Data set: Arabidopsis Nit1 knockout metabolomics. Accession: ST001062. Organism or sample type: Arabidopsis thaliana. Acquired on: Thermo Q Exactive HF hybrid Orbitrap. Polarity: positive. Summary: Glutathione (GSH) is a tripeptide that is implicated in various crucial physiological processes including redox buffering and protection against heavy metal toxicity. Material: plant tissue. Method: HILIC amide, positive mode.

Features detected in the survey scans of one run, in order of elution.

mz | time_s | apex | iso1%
368.2284 | 316 | 3.5e6 | 21
319.1445 | 316 | 3.2e6 | 17
381.1121 | 316 | 2.2e6 | 20
96.0445 | 316 | 2.1e6 | -
147.0554 | 316 | 2.0e6 | -
99.7785 | 316 | 1.7e6 | -
189.0483 | 316 | 1.7e6 | 11
145.0525 | 316 | 1.1e6 | -
99.7806 | 316 | 1.1e6 | -
144.0685 | 316 | 8.6e5 | -
132.0446 | 316 | 8.4e5 | -
219.0591 | 316 | 8.3e5 | -
162.0374 | 316 | 7.8e5 | -
448.1819 | 316 | 3.5e6 | 19
518.3249 | 316 | 2.8e6 | 27
558.2819 | 317 | 6.9e6 | 27
404.1954 | 317 | 1.2e6 | 20
207.1053 | 317 | 1.1e6 | -
202.1805 | 317 | 1.1e6 | -
383.2182 | 317 | 1.0e6 | 24
96.0445 | 318 | 6.1e6 | 6
324.1480 | 318 | 4.1e6 | 13
88.0758 | 318 | 3.8e6 | -
269.1023 | 318 | 2.9e6 | 16
520.3407 | 318 | 2.8e6 | -
396.2235 | 318 | 1.5e6 | -
193.0898 | 318 | 1.4e6 | 10
84.0445 | 318 | 1.3e6 | -
175.0790 | 318 | 1.0e6 | 13
350.1274 | 318 | 9.5e5 | -
113.0711 | 318 | 8.4e5 | -
275.1107 | 318 | 8.3e5 | -
428.1605 | 318 | 7.9e5 | -
370.1359 | 319 | 6.5e6 | 17
346.1503 | 319 | 5.7e6 | 14
130.0501 | 319 | 3.1e6 | -
287.1242 | 319 | 3.1e6 | 14
190.0721 | 319 | 1.2e6 | -
467.1193 | 319 | 1.1e6 | -
110.0966 | 319 | 1.0e6 | -
88.0759 | 319 | 3.5e6 | -
84.1261 | 319 | 8.9e5 | -
169.2573 | 320 | 4.5e6 | 5
513.1209 | 320 | 2.2e6 | 23
66.1156 | 320 | 1.5e6 | -
68.1297 | 320 | 1.4e6 | -
516.1719 | 320 | 1.4e6 | 30
294.0977 | 321 | 9.5e5 | 18
520.3407 | 321 | 4.2e6 | 26
464.2134 | 321 | 1.6e6 | 23
114.0916 | 321 | 7.6e5 | -
170.1403 | 322 | 1.7e6 | 7
485.1429 | 322 | 1.4e6 | 23
148.0606 | 322 | 1.0e6 | -
496.3406 | 322 | 4.8e6 | 27
303.1056 | 322 | 4.1e6 | 12
319.0795 | 322 | 2.3e6 | 11
127.0729 | 322 | 1.3e6 | -
286.1290 | 322 | 8.5e5 | 15
124.0871 | 322 | 7.6e5 | -
101.0599 | 323 | 1.2e6 | -
76.0758 | 323 | 8.6e5 | -
298.1501 | 323 | 4.4e6 | 12
518.3249 | 323 | 4.4e6 | 29
129.1024 | 323 | 2.1e6 | -
92.0371 | 323 | 1.1e6 | -
232.1295 | 323 | 8.3e5 | -
174.1128 | 323 | 7.7e5 | -
81.0449 | 324 | 2.4e6 | -
252.1090 | 324 | 1.3e6 | -
720.1269 | 324 | 1.1e6 | 55
144.0657 | 324 | 2.1e6 | -
474.1614 | 324 | 9.1e5 | -
102.1279 | 325 | 3.0e6 | -
99.0554 | 325 | 6.1e6 | -
310.1475 | 325 | 3.5e6 | 21
91.0544 | 325 | 2.0e6 | -
502.1561 | 325 | 8.5e5 | 24
531.1287 | 326 | 6.0e6 | 20
89.5282 | 326 | 4.9e6 | -
191.0487 | 326 | 3.6e6 | 8
719.1231 | 326 | 3.5e6 | -
703.1492 | 326 | 3.5e6 | 33
340.0792 | 326 | 3.2e6 | -
488.1404 | 326 | 1.4e6 | -
326.0637 | 326 | 1.1e6 | -
89.7790 | 326 | 7.9e5 | -
220.1083 | 326 | 7.7e5 | -
175.0392 | 326 | 6.5e6 | -
89.5264 | 327 | 6.0e6 | -
91.0544 | 327 | 3.5e6 | 6
807.3457 | 327 | 3.2e6 | 51
376.1610 | 327 | 1.0e6 | -
147.0442 | 327 | 5.8e6 | 11
119.0493 | 327 | 3.1e6 | 12
499.1058 | 327 | 2.6e6 | 28
225.0760 | 327 | 1.7e6 | -
366.1780 | 327 | 1.4e6 | -
440.0785 | 327 | 1.1e6 | -
89.7772 | 327 | 9.8e5 | -
482.0789 | 327 | 9.0e5 | -
161.0996 | 327 | 7.6e5 | -
341.1634 | 328 | 7.0e6 | 17
270.1551 | 328 | 6.5e6 | 13
253.1285 | 328 | 4.8e6 | 10
122.0683 | 328 | 4.3e6 | -
234.1241 | 328 | 1.7e6 | -
279.0836 | 328 | 8.8e5 | -
176.0427 | 328 | 8.4e5 | -
556.2400 | 328 | 9.3e5 | -
287.1241 | 329 | 2.7e6 | 11
133.0609 | 329 | 1.6e6 | -
126.0664 | 329 | 1.6e6 | -
552.2086 | 329 | 9.1e5 | -
460.1457 | 329 | 8.5e5 | -
125.0712 | 329 | 7.9e5 | -
120.0658 | 329 | 1.7e6 | -
414.1620 | 329 | 1.4e6 | 27
307.1770 | 330 | 7.2e6 | 17
344.1168 | 330 | 5.7e6 | 16
104.1071 | 330 | 5.0e6 | -
118.0653 | 330 | 2.9e6 | -
103.0544 | 330 | 1.9e6 | -
130.0653 | 330 | 1.0e6 | -
441.1002 | 330 | 9.1e5 | -
158.0814 | 330 | 5.1e6 | -
146.0636 | 330 | 4.9e6 | 7
453.1038 | 330 | 3.6e6 | 16
102.1279 | 330 | 2.9e6 | -
402.2130 | 330 | 1.6e6 | 18
436.0770 | 331 | 1.6e6 | 19
85.0286 | 331 | 9.3e5 | -
96.0809 | 331 | 4.5e6 | 7
191.1433 | 331 | 2.3e6 | 17
229.1074 | 331 | 1.8e6 | 12
298.1502 | 331 | 1.8e6 | 17
145.0498 | 331 | 1.6e6 | -
406.1715 | 331 | 1.3e6 | 21
434.2028 | 331 | 1.3e6 | 26
395.1316 | 331 | 1.2e6 | -
394.0763 | 331 | 1.1e6 | 9
457.2070 | 331 | 9.3e5 | 22
163.0603 | 331 | 8.2e5 | -
378.1025 | 331 | 8.0e5 | -
148.0793 | 332 | 5.8e6 | 7
647.2721 | 332 | 4.4e6 | 43
310.1325 | 332 | 2.2e6 | 13
412.1609 | 332 | 2.1e6 | 21
532.2185 | 332 | 8.8e5 | 22
320.1346 | 332 | 1.5e6 | -
214.0780 | 332 | 7.9e5 | -
303.0845 | 332 | 1.3e6 | -
116.1072 | 332 | 1.2e6 | -
178.0510 | 332 | 8.5e5 | -
439.1582 | 332 | 8.0e5 | -
84.0810 | 333 | 1.3e6 | -
544.2760 | 333 | 8.8e5 | -
301.1587 | 333 | 2.1e6 | -
127.1231 | 334 | 4.4e6 | 7
74.0714 | 334 | 3.0e6 | -
319.1141 | 334 | 1.6e6 | -
534.4159 | 334 | 1.1e6 | -
275.1970 | 334 | 1.1e6 | -
307.1229 | 334 | 9.8e5 | -
313.0325 | 334 | 5.3e6 | -
333.1297 | 334 | 4.4e6 | 20
322.1689 | 334 | 3.0e6 | 11
399.1403 | 334 | 2.9e6 | -
88.3032 | 335 | 2.7e6 | -
87.8491 | 335 | 2.7e6 | -
318.2029 | 335 | 1.4e6 | -
235.1004 | 335 | 1.3e6 | -
87.0744 | 335 | 2.3e6 | -
427.1006 | 335 | 8.8e5 | -
283.2385 | 335 | 8.5e5 | -
112.0871 | 335 | 4.4e6 | -
245.1499 | 335 | 9.6e5 | -
231.1344 | 336 | 2.1e6 | -
461.1449 | 336 | 1.1e6 | -
360.1187 | 336 | 9.2e5 | -
297.0585 | 336 | 6.1e6 | 10
412.0326 | 336 | 4.0e6 | 16
374.0766 | 336 | 4.0e6 | 17
212.0235 | 336 | 2.8e6 | -
396.0587 | 336 | 2.4e6 | -
341.0873 | 336 | 1.3e6 | -
312.1293 | 336 | 1.2e6 | -
719.1227 | 336 | 8.5e5 | -
314.0360 | 336 | 8.1e5 | -
147.0444 | 337 | 9.1e5 | -
69.2900 | 337 | 8.7e5 | -
185.1651 | 337 | 8.0e5 | -
145.0497 | 337 | 1.2e6 | -
85.0285 | 337 | 8.1e5 | -
517.2037 | 338 | 6.3e6 | -
303.0846 | 338 | 6.2e6 | 10
363.0693 | 338 | 5.3e6 | 15
287.1105 | 338 | 5.0e6 | 14
368.1921 | 338 | 2.7e6 | 20
229.1074 | 338 | 1.7e6 | 12
